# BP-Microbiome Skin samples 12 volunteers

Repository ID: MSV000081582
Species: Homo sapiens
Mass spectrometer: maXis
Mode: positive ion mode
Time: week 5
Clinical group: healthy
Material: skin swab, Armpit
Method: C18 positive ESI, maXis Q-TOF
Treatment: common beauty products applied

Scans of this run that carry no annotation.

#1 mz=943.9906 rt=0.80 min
strong (>30%): 943.9953
medium (5-30%): 798.6690 773.8375 829.8089 651.7908 685.9196 807.5981 107.9675 683.9739 746.8535 712.8983 567.5359 601.7159 772.8038 452.7466 600.9116 787.8689 790.9743 673.4919 723.0078 451.2252
weak (<5%): 446.7771 740.8842 801.7787 805.3514

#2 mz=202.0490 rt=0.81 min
strong (>30%): 202.0500 177.9814
medium (5-30%): 147.1356 152.1669 87.0432 143.1054 174.1252 109.0671 150.0069 160.8125 111.0839 162.0021 167.1071 112.0750

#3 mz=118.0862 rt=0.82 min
strong (>30%): 118.0879
medium (5-30%): 116.0621

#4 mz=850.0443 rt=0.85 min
strong (>30%): 807.9955 850.0527 809.0080
medium (5-30%): 675.9746 248.9147 267.0045 175.9859 676.9796 299.9265 359.9373 152.0075 234.9581 246.9201 673.8528 304.9224 350.9726 451.9334 201.0653 693.9775 236.9535 809.9917 563.9580 238.9606 791.9919 411.6748 635.9725 228.9034 322.9397

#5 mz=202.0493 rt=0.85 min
strong (>30%): 202.0472
medium (5-30%): 157.1356 160.0546 187.0934 115.9871 127.0417 184.9731 146.9572 177.9813 132.1034 196.9794 75.0483 182.9779 175.8450 87.0320 88.9527 183.0962 183.9633 179.9626 97.9888

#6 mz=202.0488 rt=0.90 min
strong (>30%): 202.0480
medium (5-30%): 114.8489 123.1179 115.9765 143.0270 174.0545 153.9672 142.0634 80.9463 87.0284 177.9788 141.0724 141.9379 132.9708 153.0535 179.0226

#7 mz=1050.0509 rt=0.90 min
strong (>30%): 129.0524
medium (5-30%): 922.0112 943.9892 132.1103 500.8298 387.9834 259.9480 993.7645 678.0137 582.9115 923.0477 130.9954 463.9094 582.8731 1005.9400 424.2324 1028.5297 816.9352 882.7253 887.8177 114.1045 306.6746 944.9949 691.9097 707.9181 543.9840 632.9135 557.9492

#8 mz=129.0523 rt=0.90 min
strong (>30%): 129.0500 100.8570 110.0805

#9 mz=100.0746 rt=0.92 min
strong (>30%): 100.0744

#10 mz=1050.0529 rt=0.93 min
strong (>30%): 129.0526
medium (5-30%): 943.9956 922.0102 132.1241 125.0687 125.0384 184.9867 114.1028 923.0183 993.8143 922.0812 676.5235 121.1057 282.1621 130.0517 471.9633 557.9584 836.0106 128.0407 321.9225 489.0528 590.8765 677.9875 652.9586 841.2146 298.9331 1005.9711 132.0988

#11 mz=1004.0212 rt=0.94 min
strong (>30%): 943.9863 944.9900
medium (5-30%): 299.9409 88.0737 80.9481 921.9929 790.6946 396.0080 764.7180 83.0234 229.1021 790.0128 84.0773 946.0298 949.4752 700.8480 157.0584 499.8201 867.8104 176.0638 408.8443 716.8684 855.9169 944.1658 979.9506 197.0603 867.5410 986.0148

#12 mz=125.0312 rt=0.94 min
strong (>30%): 108.0439 80.0456 87.0469 107.0687
medium (5-30%): 84.9563

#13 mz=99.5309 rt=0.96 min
strong (>30%): 88.0214 79.0138

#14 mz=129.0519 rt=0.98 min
strong (>30%): 129.0511 86.0832 101.0267 113.0578 113.1243
medium (5-30%): 112.0055 82.0842 116.9976 82.0625

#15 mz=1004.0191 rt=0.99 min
strong (>30%): 943.9915 921.9998 944.9941
medium (5-30%): 562.7626 84.0937 914.9295 621.9534 678.1787 86.0685 946.2557 154.0929 922.9987 265.1399 922.7267 921.2961 922.0626 960.4463 515.8524 831.7795 699.1858 833.7643 431.9355 946.9835 918.6794 124.8553 677.9872 680.7799 790.0181

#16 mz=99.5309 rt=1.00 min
strong (>30%): 97.0270 87.0042 96.8567
medium (5-30%): 89.0090

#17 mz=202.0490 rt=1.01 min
strong (>30%): 202.0489 177.9777
medium (5-30%): 155.9716 159.9666 169.1226 199.1476 162.0046 184.9677 88.0979 159.9918

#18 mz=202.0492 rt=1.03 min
strong (>30%): 202.0503
medium (5-30%): 143.9937 154.0436 186.0779 185.0759 111.1153 123.0803 162.0071 187.0580 156.1728 115.9828 180.9800 150.9750 130.9680 178.9693
weak (<5%): 159.9415

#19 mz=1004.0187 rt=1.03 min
strong (>30%): 943.9838
medium (5-30%): 922.0107 843.6319 86.0962 711.6885 807.3099 634.8049 945.9747 944.9960 697.0956 84.0791 951.9882 677.9667 545.9466 923.0350 312.8741 705.7032 502.9359 825.7651 228.1132 727.3651 309.1720 807.8296 970.7438 922.9927 775.1927 611.7240 678.5931

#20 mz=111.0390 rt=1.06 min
strong (>30%): 88.0214 97.0289 99.0088
medium (5-30%): 88.8796

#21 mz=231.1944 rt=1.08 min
strong (>30%): 157.1240 175.1296 111.1216 173.1063 171.1113 140.9944 227.1175 97.9889 138.9085 97.1093 175.1629 173.9469 149.9411 155.0693 158.0890 147.1236 188.0599 166.9503
medium (5-30%): 158.1240

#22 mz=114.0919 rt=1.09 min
strong (>30%): 114.0921
medium (5-30%): 86.0574

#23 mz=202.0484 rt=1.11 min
strong (>30%): 202.0499
medium (5-30%): 142.9698 184.9683 139.1147 156.1007 142.1202 159.9579 147.1332 143.9961 182.9026 183.1204 161.9704

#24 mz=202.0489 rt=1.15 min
strong (>30%): 202.0468
medium (5-30%): 177.9813 138.9084 147.1380 174.0569 185.0893 174.9840 161.0897 147.1138 185.0623 95.0845 89.0577 159.0577 179.0224 159.9691 113.0578
weak (<5%): 161.1731

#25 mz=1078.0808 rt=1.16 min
strong (>30%): 157.0838
medium (5-30%): 156.1305 158.0839 462.0398 158.0215 157.0437 922.0324 945.1797 716.3679 377.1084 943.9922 412.9744 836.6885 500.1444 732.9404 944.9980 979.9938 153.9992 99.1156 843.9954 478.8763 566.9248 761.0061 845.6537 143.9913 1030.9653 480.8402 609.8765

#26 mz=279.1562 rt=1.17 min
strong (>30%): 149.0239 231.1133 179.0951 149.0515 207.1713 176.0453 219.0567 233.1364 257.0171 277.1523 105.0705 223.0080 163.0244 269.0580 219.1037 168.8177 170.9773 162.0121 167.0376 245.1833 234.1513
medium (5-30%): 148.9763 218.1103 151.0898 192.0582 272.0105

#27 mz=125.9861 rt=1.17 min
strong (>30%): 98.0971 79.0562 109.0608

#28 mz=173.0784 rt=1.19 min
strong (>30%): 173.0774 139.1108
medium (5-30%): 130.9839 147.8454 154.0510 157.1182 97.1131 127.9755 143.9994 111.9656 90.9019 113.0578 143.1053 128.1037 155.1088 148.9715 109.0961
weak (<5%): 156.9712 116.0556

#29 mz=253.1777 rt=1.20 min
strong (>30%): 253.1747
medium (5-30%): 215.1173 111.9845 194.9812 237.2215 212.0141 234.9581 229.1020 167.0916 235.1501 121.0925 194.0441 237.1388 134.9586 183.9202

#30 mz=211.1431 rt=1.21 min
strong (>30%): 195.1199 211.1455 175.0945 125.9863 177.1019 195.1506 97.9888 114.0916 89.0606 162.0020 207.1456 140.0706 177.0596 149.0612 107.0852 193.1468 105.0603 169.0786 151.0629 128.0902

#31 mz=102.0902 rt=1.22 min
strong (>30%): 102.0903 97.0270 88.0225 91.0308 79.0156

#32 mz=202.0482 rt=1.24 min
strong (>30%): 202.0508 161.0924 162.0096 178.9852 126.0599 177.9780 182.0245 159.9716 90.9948
medium (5-30%): 144.0032 183.0692 180.0185 159.9464 156.1653

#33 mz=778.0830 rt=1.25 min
strong (>30%): 693.9832 301.1400 245.0463 467.9467 245.9340 235.9861 318.9333 297.9336 694.1488 180.0612 775.9786 524.0021 672.7849 521.9518 579.0203 694.9940 449.9548 508.8779 479.0547 338.9332 469.8364 565.7374 694.0598
medium (5-30%): 317.9471 736.0223 301.8822 656.3049 549.0023

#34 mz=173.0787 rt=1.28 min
strong (>30%): 173.0770
medium (5-30%): 97.0994 139.1100 127.1089 119.9054 84.9582 155.1088 111.1153 131.9800 150.0165 141.9567 156.1057 131.9283 109.0982 134.8663

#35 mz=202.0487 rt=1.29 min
strong (>30%): 202.0462 115.9764 142.9176
medium (5-30%): 177.9495 159.9641 143.0816 144.0081 162.0045 185.0840 159.9842

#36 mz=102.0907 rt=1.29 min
strong (>30%): 102.0895 88.0237 91.0232
medium (5-30%): 79.0172 82.8930

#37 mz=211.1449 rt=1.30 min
strong (>30%): 211.1445 175.0971 86.0943 191.0623 195.1194 196.1349 149.0588 170.9553 95.0807

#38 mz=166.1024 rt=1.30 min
strong (>30%): 120.0774 87.0469 111.1006 120.1014 131.0692 140.1082 149.0782 124.0858 133.0854 162.0045 144.9591 128.9917 144.0009

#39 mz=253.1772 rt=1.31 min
strong (>30%): 253.1797 235.0130
medium (5-30%): 101.0547 237.2184 199.0970 197.1161 235.1532

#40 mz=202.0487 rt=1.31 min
strong (>30%): 202.0487 144.0033
medium (5-30%): 87.0339 125.0620 169.0864 161.0949 120.0861 167.0659 158.1015 99.9446 149.0588 200.2093 138.9623 167.1815

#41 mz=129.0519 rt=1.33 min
strong (>30%): 113.0240 129.0518 111.1194 110.0429 102.0322 125.1243 122.0174

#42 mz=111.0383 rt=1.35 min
strong (>30%): 99.0088 88.0214 98.0164 105.0114
medium (5-30%): 88.1259

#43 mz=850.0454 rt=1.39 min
strong (>30%): 807.9988 850.0506
medium (5-30%): 675.9646 809.0190 131.1568 543.9647 807.8648 339.9402 784.7689 468.8715 541.9498 297.9300 636.0872 810.0144 132.0393 315.9404 696.4391 809.7326 359.9460 244.9685 808.1308 342.9891 477.2159 563.9632 609.9254 272.9357 353.1320 359.0325

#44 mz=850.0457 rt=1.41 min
strong (>30%): 807.9980 850.0461
medium (5-30%): 808.0814 809.0028 675.9756 451.9472 655.9613 563.9725 193.9942 543.9509 233.9809 555.1349 694.0283 812.2592 165.0575 299.9323 257.9452 544.9654 693.0493 248.9170 496.8733 523.9429 541.9545 652.9581 461.9244 679.9502 398.0081 524.9763

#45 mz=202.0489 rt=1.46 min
strong (>30%): 202.0476 159.9666 169.0838 109.0816 183.1096 143.9927 155.1163 157.0858 157.1730 156.1082 165.1214 185.1137
medium (5-30%): 103.0770 115.9785 178.9666 155.1559 164.9146

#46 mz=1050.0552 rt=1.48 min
strong (>30%): 129.0520 921.9996
medium (5-30%): 125.0319 922.9886 1023.4417 83.9844 80.0065 130.0505 339.9589 131.1683 132.1148 431.9481 850.0648 124.0880 128.0700 129.9893 923.1258 289.0793 515.0808 747.4403 923.0413 868.6481 753.7469 780.9485 662.9628 96.1205 126.0488 453.9444

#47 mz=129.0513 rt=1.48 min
strong (>30%): 97.0270 108.0253 84.0427 115.9465 117.1440 110.0596 111.0085 103.1174 100.0739 129.0516

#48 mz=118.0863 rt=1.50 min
strong (>30%): 118.0869
medium (5-30%): 116.0042

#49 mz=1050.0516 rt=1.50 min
strong (>30%): 129.0512
medium (5-30%): 922.0057 131.0567 125.0318 943.9988 1005.9573 130.0529 550.8809 128.0722 114.0916 135.0464 785.9279 126.0287 132.1107 869.7377 140.0776 511.0191 944.0738 126.0688 922.1289 229.9151 124.0392 531.5097 540.8214 718.4497 986.4264 1006.9572 902.9910

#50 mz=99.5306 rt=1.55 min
strong (>30%): 97.9927

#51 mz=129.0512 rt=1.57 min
strong (>30%): 129.0552 102.0885 83.0832 86.0593 96.0231
medium (5-30%): 113.0599 86.9542
